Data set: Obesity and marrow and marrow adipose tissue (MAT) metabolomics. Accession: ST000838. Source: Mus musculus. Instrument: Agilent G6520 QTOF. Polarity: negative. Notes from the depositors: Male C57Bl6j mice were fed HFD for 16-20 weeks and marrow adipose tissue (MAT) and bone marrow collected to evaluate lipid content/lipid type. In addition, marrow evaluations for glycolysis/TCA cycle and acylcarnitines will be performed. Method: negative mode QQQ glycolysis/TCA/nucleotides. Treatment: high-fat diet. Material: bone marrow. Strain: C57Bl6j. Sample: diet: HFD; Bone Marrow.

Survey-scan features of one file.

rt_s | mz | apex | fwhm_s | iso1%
957 | 294.822 | 1.9e3 | 62 | -
958 | 154.943 | 1.7e3 | 22 | -
958 | 417.966 | 1.2e3 | 46 | -
959 | 296.820 | 1.3e3 | 50 | -
961 | 608.772 | 1.6e3 | 12 | 78
963 | 643.300 | 1.4e3 | 10 | -
964 | 108.902 | 4.5e3 | 75 | -
964 | 92.929 | 1.3e3 | 33 | -
964 | 259.937 | 1.2e3 | 52 | -
965 | 921.473 | 1.2e3 | 11 | 105
966 | 110.899 | 3.4e3 | 87 | -
966 | 162.839 | 1.7e3 | 50 | -
968 | 220.888 | 4.1e3 | 71 | -
968 | 433.298 | 1.1e3 | 29 | -
969 | 503.274 | 1.3e3 | 51 | -
970 | 204.914 | 2.1e3 | 71 | -
970 | 368.755 | 1.2e3 | 33 | -
971 | 502.239 | 1.3e3 | 9 | -
972 | 486.228 | 2.4e3 | 8 | -
976 | 154.946 | 1.9e3 | 4 | -
977 | 132.945 | 1.5e3 | 53 | -
980 | 160.842 | 1.7e3 | 49 | -
981 | 772.887 | 2.4e3 | 10 | 74
981 | 197.808 | 2.3e3 | 47 | -
981 | 195.811 | 1.5e3 | 48 | -
982 | 259.130 | 3.9e3 | 13 | 17
982 | 743.865 | 1.6e3 | 10 | 105
983 | 758.872 | 1.1e3 | 11 | 87
987 | 316.101 | 1.6e3 | 6 | -
987 | 278.848 | 1.6e3 | 53 | -
989 | 429.966 | 2.3e3 | 15 | -
989 | 431.964 | 1.6e3 | 17 | -
991 | 340.060 | 5.0e3 | 17 | -
991 | 378.018 | 1.2e3 | 15 | -
992 | 245.115 | 5.1e3 | 20 | -
993 | 399.045 | 1.4e3 | 9 | -
994 | 413.993 | 2.1e3 | 17 | 22
995 | 393.991 | 1.2e3 | 13 | -
996 | 203.069 | 2.0e3 | 12 | -
997 | 217.084 | 3.8e3 | 13 | -
998 | 247.042 | 2.3e3 | 118 | -
998 | 315.043 | 1.3e3 | 9 | -
998 | 470.257 | 1.2e3 | 145 | -
1000 | 401.983 | 1.6e3 | 10 | -
1001 | 275.090 | 3.9e3 | 8 | 22
1002 | 379.998 | 3.6e3 | 9 | -
1002 | 417.956 | 3.1e3 | 9 | 14
1002 | 300.041 | 2.8e3 | 9 | -
1002 | 189.495 | 1.3e3 | 10 | -
1003 | 469.103 | 3.5e3 | 10 | 18
1003 | 138.966 | 3.0e3 | 10 | -
1003 | 231.094 | 2.2e3 | 6 | -
1004 | 243.064 | 2.9e3 | 7 | -
1004 | 279.098 | 1.6e3 | 13 | 27
1004 | 247.090 | 1.2e3 | 10 | -
1006 | 218.068 | 3.1e3 | 7 | 14
1006 | 247.094 | 1.8e3 | 10 | -
1006 | 144.065 | 1.4e3 | 7 | -
1007 | 329.032 | 4.8e3 | 12 | -
1007 | 291.089 | 1.1e3 | 11 | -
1008 | 366.988 | 2.0e3 | 11 | -
1009 | 351.014 | 1.4e3 | 15 | -
1010 | 138.942 | 1.8e3 | 26 | -
1011 | 172.958 | 3.9e3 | 74 | -
1012 | 287.927 | 1.8e3 | 10 | -
1013 | 387.045 | 3.3e3 | 7 | 16
1013 | 232.000 | 3.2e3 | 9 | -
1013 | 285.930 | 2.8e3 | 9 | -
1013 | 249.970 | 2.3e3 | 4 | -
1013 | 446.984 | 1.5e3 | 8 | -
1013 | 271.953 | 1.5e3 | 11 | -
1013 | 425.001 | 1.4e3 | 9 | -
1013 | 132.032 | 1.3e3 | 12 | -
1013 | 71.014 | 1.3e3 | 11 | -
1014 | 88.041 | 4.0e3 | 9 | -
1014 | 196.023 | 4.0e3 | 11 | -
1014 | 156.030 | 3.8e3 | 10 | -
1014 | 269.956 | 3.6e3 | 10 | -
1014 | 371.071 | 2.4e3 | 7 | -
1014 | 409.027 | 1.7e3 | 9 | -
1014 | 112.045 | 1.6e3 | 18 | -
1014 | 233.993 | 1.5e3 | 9 | -
1014 | 247.974 | 1.4e3 | 9 | -
1014 | 294.000 | 1.4e3 | 12 | -
1015 | 692.854 | 2.1e3 | 7 | 86
1015 | 112.042 | 1.9e3 | 8 | -
1016 | 253.984 | 1.4e3 | 12 | -
1016 | 260.089 | 1.3e3 | 21 | -
1017 | 233.078 | 3.4e3 | 19 | -
1017 | 313.054 | 2.1e3 | 16 | 26
1018 | 249.976 | 2.2e3 | 17 | -
1018 | 188.981 | 1.2e3 | 33 | -
1018 | 476.073 | 2.1e3 | 7 | 18
1019 | 257.937 | 1.5e3 | 20 | -
1020 | 154.943 | 1.9e3 | 40 | -
1020 | 179.108 | 1.9e3 | 8 | -
1021 | 172.971 | 3.9e3 | 5 | -
1021 | 103.041 | 2.4e3 | 6 | -
1021 | 173.082 | 1.3e3 | 9 | -
1022 | 157.008 | 2.4e3 | 4 | -
1022 | 258.921 | 1.3e3 | 17 | -
1023 | 686.143 | 2.5e3 | 12 | 27
1027 | 282.038 | 1.6e3 | 14 | -
1028 | 673.030 | 1.7e3 | 10 | -
1028 | 723.973 | 1.5e3 | 17 | -
1028 | 284.267 | 1.4e3 | 12 | -
1029 | 739.948 | 2.7e3 | 16 | 31
1029 | 650.040 | 2.1e3 | 15 | -
1029 | 777.915 | 1.8e3 | 15 | -
1030 | 688.009 | 2.0e3 | 14 | -
1030 | 644.537 | 1.7e3 | 11 | 42
1030 | 710.047 | 1.6e3 | 15 | -
1030 | 635.126 | 1.6e3 | 11 | -
1030 | 111.020 | 1.4e3 | 14 | -
1030 | 725.980 | 1.3e3 | 9 | -
1030 | 655.023 | 1.3e3 | 11 | 48
1030 | 709.055 | 1.2e3 | 9 | -
1031 | 651.096 | 3.3e3 | 8 | 26
1031 | 684.004 | 1.9e3 | 14 | 44
1031 | 755.923 | 1.7e3 | 15 | 38
1031 | 721.960 | 1.2e3 | 14 | -
1032 | 563.071 | 4.5e3 | 14 | 19
1032 | 494.048 | 2.6e3 | 14 | 19
1032 | 644.531 | 1.7e3 | 14 | 42
1032 | 235.992 | 1.5e3 | 17 | -
1032 | 711.038 | 1.2e3 | 13 | -
1034 | 800.034 | 2.7e3 | 13 | 35
1034 | 686.017 | 2.4e3 | 15 | -
1034 | 816.008 | 2.3e3 | 13 | 34
1034 | 607.294 | 1.5e3 | 6 | -
1034 | 837.989 | 1.3e3 | 11 | -
1035 | 72.992 | 1.3e3 | 14 | -
1037 | 170.971 | 3.3e3 | 15 | -
1037 | 154.995 | 2.3e3 | 18 | -
1038 | 289.019 | 3.8e3 | 10 | -
1038 | 667.092 | 2.9e3 | 9 | 26
1038 | 308.994 | 2.7e3 | 11 | -
1038 | 228.929 | 1.9e3 | 17 | -
1038 | 190.973 | 1.5e3 | 13 | -
1038 | 152.960 | 1.1e3 | 10 | -
1039 | 304.994 | 3.6e3 | 9 | -
1039 | 119.019 | 2.4e3 | 13 | -
1039 | 279.036 | 2.0e3 | 13 | -
1039 | 244.904 | 1.4e3 | 16 | -
1039 | 542.073 | 1.3e3 | 21 | -
1039 | 705.058 | 1.2e3 | 9 | -
1041 | 665.115 | 3.9e3 | 8 | 36
1041 | 686.144 | 1.3e3 | 15 | -
1043 | 660.965 | 3.9e3 | 9 | 21
1043 | 573.000 | 1.9e3 | 8 | -
1043 | 282.024 | 1.4e3 | 6 | -
1043 | 557.023 | 1.3e3 | 8 | -
1043 | 313.047 | 1.3e3 | 10 | -
1043 | 700.920 | 1.2e3 | 8 | -
1044 | 624.989 | 3.5e3 | 9 | -
1044 | 676.939 | 3.2e3 | 8 | 20
1044 | 640.964 | 2.7e3 | 9 | 35
1044 | 642.088 | 2.6e3 | 9 | -
1044 | 595.018 | 1.6e3 | 7 | -
1044 | 373.983 | 1.2e3 | 6 | -
1044 | 646.981 | 1.2e3 | 7 | -
1044 | 714.895 | 1.2e3 | 8 | -
1045 | 530.072 | 4.6e3 | 9 | 17
1045 | 596.022 | 1.8e3 | 7 | 25
1045 | 568.045 | 1.7e3 | 9 | 25
1045 | 698.921 | 1.6e3 | 9 | -
1045 | 463.037 | 1.2e3 | 8 | -
1045 | 609.015 | 1.1e3 | 7 | -
1046 | 309.110 | 3.5e3 | 15 | 22
1047 | 560.081 | 4.4e3 | 8 | 24
1048 | 822.109 | 3.2e3 | 9 | 39
1048 | 487.286 | 3.1e3 | 20 | -
1048 | 391.572 | 1.7e3 | 11 | -
1048 | 197.808 | 1.4e3 | 18 | -
1048 | 598.036 | 1.4e3 | 9 | -
1048 | 488.281 | 1.2e3 | 20 | -
1049 | 918.833 | 2.2e3 | 16 | -
1049 | 806.134 | 2.1e3 | 9 | 45
1049 | 288.912 | 1.1e3 | 11 | -
1050 | 633.090 | 2.5e3 | 8 | -
1050 | 470.259 | 1.3e3 | 19 | -
1051 | 626.035 | 3.6e3 | 5 | 24
1051 | 917.830 | 3.0e3 | 16 | 133
1051 | 610.060 | 2.9e3 | 9 | -
1051 | 435.066 | 1.5e3 | 10 | -
1051 | 204.914 | 1.2e3 | 22 | -
1052 | 295.095 | 2.7e3 | 20 | -
1052 | 208.936 | 2.0e3 | 14 | -
1052 | 162.839 | 1.5e3 | 38 | -
1052 | 213.017 | 1.1e3 | 10 | -
1053 | 449.589 | 1.8e3 | 10 | 57
1053 | 489.283 | 1.5e3 | 13 | -
1054 | 640.071 | 3.2e3 | 10 | 28
1054 | 199.001 | 2.8e3 | 7 | -
1054 | 166.976 | 1.4e3 | 8 | -
1054 | 853.933 | 1.2e3 | 17 | 78
1054 | 156.991 | 1.1e3 | 35 | -
1055 | 634.076 | 2.5e3 | 9 | -
1055 | 407.281 | 1.1e3 | 119 | -
1056 | 247.043 | 2.7e3 | 23 | -
1056 | 96.969 | 2.4e3 | 12 | -
1056 | 200.057 | 2.3e3 | 7 | -
1056 | 489.278 | 1.9e3 | 25 | -
1056 | 195.811 | 1.3e3 | 22 | -
1057 | 359.123 | 2.5e3 | 7 | -
1057 | 154.946 | 2.2e3 | 20 | -
1057 | 325.021 | 1.7e3 | 19 | -
1057 | 138.979 | 1.1e3 | 12 | -
1059 | 395.087 | 2.0e3 | 10 | -
1060 | 702.078 | 1.3e3 | 8 | -
1061 | 313.046 | 1.7e3 | 6 | -
1061 | 173.004 | 1.5e3 | 14 | -
1061 | 288.912 | 1.4e3 | 8 | -
1062 | 286.913 | 2.5e3 | 22 | -
1062 | 438.076 | 2.2e3 | 13 | 81
1062 | 160.842 | 2.1e3 | 38 | -
1062 | 197.809 | 1.5e3 | 29 | -
1063 | 265.083 | 4.0e3 | 7 | -
1063 | 210.933 | 1.2e3 | 9 | -
1064 | 437.078 | 1.7e3 | 9 | -
1065 | 244.940 | 2.5e3 | 13 | -
1065 | 192.875 | 1.2e3 | 20 | -
1065 | 246.935 | 1.2e3 | 9 | -
1067 | 399.027 | 1.6e3 | 13 | -
1067 | 365.002 | 1.4e3 | 9 | -
1067 | 386.929 | 1.4e3 | 5 | -
1067 | 327.964 | 1.3e3 | 6 | -
1067 | 253.012 | 1.3e3 | 9 | -
1067 | 504.081 | 1.3e3 | 8 | -
1067 | 338.063 | 1.3e3 | 8 | -
1067 | 404.941 | 1.3e3 | 6 | -
1068 | 212.964 | 3.0e3 | 11 | -
1068 | 554.116 | 2.7e3 | 7 | -
1068 | 493.064 | 2.3e3 | 7 | -
1068 | 380.978 | 1.9e3 | 12 | -
1068 | 192.989 | 1.6e3 | 12 | -
1068 | 338.068 | 1.1e3 | 8 | -
1069 | 273.039 | 4.0e3 | 11 | -
1069 | 291.086 | 1.5e3 | 6 | -
1069 | 437.070 | 1.3e3 | 9 | -
1070 | 208.960 | 1.8e3 | 5 | -
1070 | 426.881 | 1.7e3 | 12 | -
1070 | 442.857 | 1.2e3 | 12 | -
1071 | 398.019 | 2.9e3 | 9 | -
1071 | 404.047 | 2.0e3 | 13 | 18
1072 | 480.071 | 4.3e3 | 9 | -
1072 | 401.025 | 1.8e3 | 7 | -
1073 | 419.019 | 3.7e3 | 9 | -
1073 | 363.009 | 3.0e3 | 7 | -
1073 | 340.998 | 1.9e3 | 11 | -
1073 | 291.021 | 1.2e3 | 6 | -
1073 | 170.893 | 1.2e3 | 15 | -
1074 | 364.938 | 3.3e3 | 8 | -
1074 | 348.962 | 2.6e3 | 8 | -
1074 | 330.895 | 1.7e3 | 7 | -
1075 | 387.003 | 4.0e3 | 9 | -
1075 | 484.887 | 1.3e3 | 6 | -
1075 | 254.870 | 1.2e3 | 13 | -
1075 | 253.915 | 1.2e3 | 9 | -
1075 | 302.945 | 1.2e3 | 6 | -
1076 | 154.928 | 2.5e3 | 7 | -
1076 | 352.836 | 1.9e3 | 10 | -
1076 | 156.922 | 1.4e3 | 10 | -
1076 | 292.828 | 1.4e3 | 15 | -
1076 | 276.851 | 1.3e3 | 18 | -
1076 | 368.807 | 1.3e3 | 12 | -
1076 | 675.321 | 1.2e3 | 9 | 78
1077 | 194.928 | 4.0e3 | 9 | -
1077 | 488.760 | 1.6e3 | 8 | -
1077 | 136.915 | 1.3e3 | 18 | -
1077 | 390.792 | 1.3e3 | 12 | -
1077 | 218.910 | 1.2e3 | 10 | -
1078 | 234.885 | 2.2e3 | 11 | -
1078 | 514.896 | 1.5e3 | 7 | -
1079 | 394.949 | 4.2e3 | 11 | -
1079 | 378.972 | 3.2e3 | 12 | -
1080 | 188.965 | 3.3e3 | 6 | -
1080 | 282.947 | 2.2e3 | 4 | -
1080 | 332.958 | 2.1e3 | 8 | -
1080 | 578.904 | 1.7e3 | 4 | -
1080 | 316.983 | 1.3e3 | 11 | -
1080 | 138.980 | 1.2e3 | 15 | -
1080 | 594.882 | 1.1e3 | 7 | -
1081 | 78.959 | 4.6e3 | 7 | -
1081 | 480.957 | 2.8e3 | 7 | -
1081 | 357.089 | 2.2e3 | 19 | -
1081 | 540.946 | 2.0e3 | 5 | -
1081 | 553.048 | 1.6e3 | 4 | -
1081 | 718.984 | 1.2e3 | 5 | -
1081 | 703.009 | 1.1e3 | 4 | -
1082 | 455.087 | 3.5e3 | 27 | 23
1082 | 168.991 | 3.2e3 | 11 | -
1082 | 472.979 | 2.5e3 | 7 | -
1082 | 457.006 | 2.2e3 | 5 | -
1082 | 782.992 | 1.5e3 | 4 | -
1082 | 767.016 | 1.4e3 | 6 | -
1082 | 408.982 | 1.1e3 | 10 | -
1082 | 496.916 | 1.1e3 | 4 | -
1083 | 435.121 | 4.4e3 | 10 | -
1083 | 478.986 | 3.6e3 | 7 | 21
1083 | 621.018 | 2.6e3 | 6 | -
1083 | 509.125 | 2.5e3 | 9 | 35
1083 | 605.043 | 2.0e3 | 8 | -
1083 | 427.010 | 1.9e3 | 10 | -
1083 | 1019.256 | 1.5e3 | 9 | 48
1084 | 418.945 | 4.0e3 | 8 | -
1084 | 122.025 | 2.7e3 | 6 | -
1084 | 630.099 | 1.9e3 | 8 | -
1084 | 280.025 | 1.4e3 | 8 | -
1084 | 317.981 | 1.3e3 | 10 | -
1084 | 582.075 | 1.3e3 | 9 | -
1085 | 304.065 | 5.0e3 | 8 | -
1085 | 434.920 | 2.3e3 | 9 | -
1085 | 722.981 | 1.4e3 | 6 | -
1085 | 436.916 | 1.4e3 | 7 | -
1085 | 166.016 | 1.4e3 | 7 | -
1085 | 530.983 | 1.2e3 | 4 | -
1086 | 684.042 | 4.8e3 | 8 | -
1086 | 236.025 | 3.6e3 | 7 | -
1086 | 708.050 | 2.7e3 | 5 | -
1086 | 470.144 | 1.6e3 | 9 | 28
1086 | 706.029 | 1.3e3 | 9 | -
1087 | 668.066 | 4.2e3 | 9 | -
1087 | 681.111 | 1.9e3 | 8 | 42
1087 | 803.899 | 1.6e3 | 9 | -
1087 | 373.102 | 1.5e3 | 8 | -
1087 | 782.043 | 1.4e3 | 7 | 140
1087 | 741.994 | 1.2e3 | 5 | 69
1088 | 437.078 | 2.3e3 | 14 | 24
1088 | 804.391 | 1.8e3 | 7 | -
1089 | 211.002 | 3.8e3 | 24 | 10
1090 | 344.029 | 5.0e3 | 8 | -
1090 | 381.999 | 3.7e3 | 11 | -
1090 | 683.054 | 3.6e3 | 6 | -
1090 | 400.023 | 3.1e3 | 10 | -
1090 | 286.914 | 2.6e3 | 14 | -
1090 | 667.077 | 2.3e3 | 9 | -
1090 | 433.935 | 1.4e3 | 8 | -
1090 | 492.048 | 1.2e3 | 10 | -
1091 | 232.926 | 5.0e3 | 14 | 20
1091 | 397.975 | 4.4e3 | 11 | -
1091 | 208.936 | 2.6e3 | 15 | 17
1091 | 667.083 | 2.2e3 | 9 | -
1091 | 417.962 | 2.2e3 | 9 | -
1091 | 108.902 | 1.7e3 | 14 | -
1091 | 160.842 | 1.3e3 | 8 | -
1091 | 453.938 | 1.2e3 | 8 | -
1091 | 455.930 | 1.1e3 | 8 | -
1092 | 288.912 | 1.7e3 | 6 | -
1092 | 765.026 | 1.3e3 | 10 | -
1093 | 330.063 | 4.2e3 | 8 | -
1093 | 707.067 | 3.8e3 | 10 | -
1093 | 691.093 | 3.4e3 | 9 | -
1094 | 337.057 | 2.2e3 | 10 | -
1094 | 495.917 | 1.4e3 | 13 | -
1095 | 210.934 | 1.3e3 | 16 | -
1095 | 493.923 | 1.1e3 | 13 | -
1096 | 165.020 | 3.8e3 | 9 | -
1096 | 121.030 | 3.3e3 | 11 | -
1096 | 441.973 | 3.0e3 | 10 | -
1096 | 719.356 | 2.5e3 | 10 | 101
1096 | 1079.537 | 2.2e3 | 11 | 106
1096 | 481.989 | 2.2e3 | 13 | -
1096 | 479.943 | 1.9e3 | 12 | -
1096 | 851.453 | 1.4e3 | 11 | 136
1097 | 789.036 | 2.7e3 | 11 | 35
1097 | 457.947 | 2.0e3 | 11 | -
1097 | 360.076 | 2.0e3 | 10 | -
1097 | 805.008 | 1.9e3 | 10 | 47
1097 | 459.944 | 1.2e3 | 14 | -
1097 | 773.055 | 1.1e3 | 12 | -
1098 | 732.080 | 4.6e3 | 12 | -
1098 | 444.029 | 4.4e3 | 14 | -
1098 | 692.078 | 1.5e3 | 9 | -
1099 | 428.059 | 3.9e3 | 14 | 22
1099 | 753.066 | 3.1e3 | 11 | 31
1099 | 134.047 | 2.9e3 | 14 | -
1099 | 477.948 | 2.4e3 | 12 | -
1099 | 466.016 | 2.3e3 | 12 | 23
1099 | 769.031 | 1.7e3 | 14 | -
1099 | 773.062 | 1.4e3 | 9 | -
1099 | 380.988 | 1.2e3 | 5 | -
1099 | 124.008 | 1.1e3 | 5 | -
1100 | 1078.135 | 2.5e3 | 9 | 45
1100 | 1062.161 | 1.8e3 | 10 | 57
1100 | 1100.119 | 1.4e3 | 8 | 53
1101 | 708.134 | 4.6e3 | 11 | -
1101 | 516.056 | 3.5e3 | 13 | 21
1101 | 733.080 | 2.5e3 | 12 | 24
1101 | 450.035 | 2.3e3 | 15 | -
1101 | 717.089 | 1.3e3 | 12 | -
1102 | 1034.121 | 2.4e3 | 10 | 46
1102 | 935.186 | 1.2e3 | 11 | -
1103 | 1002.175 | 1.9e3 | 10 | 43
1103 | 653.126 | 1.9e3 | 7 | -
1103 | 554.126 | 1.3e3 | 10 | 30
1104 | 272.090 | 4.8e3 | 10 | 20
1104 | 1018.150 | 4.2e3 | 11 | 43
1104 | 306.571 | 2.3e3 | 10 | -
1104 | 338.050 | 2.1e3 | 12 | -
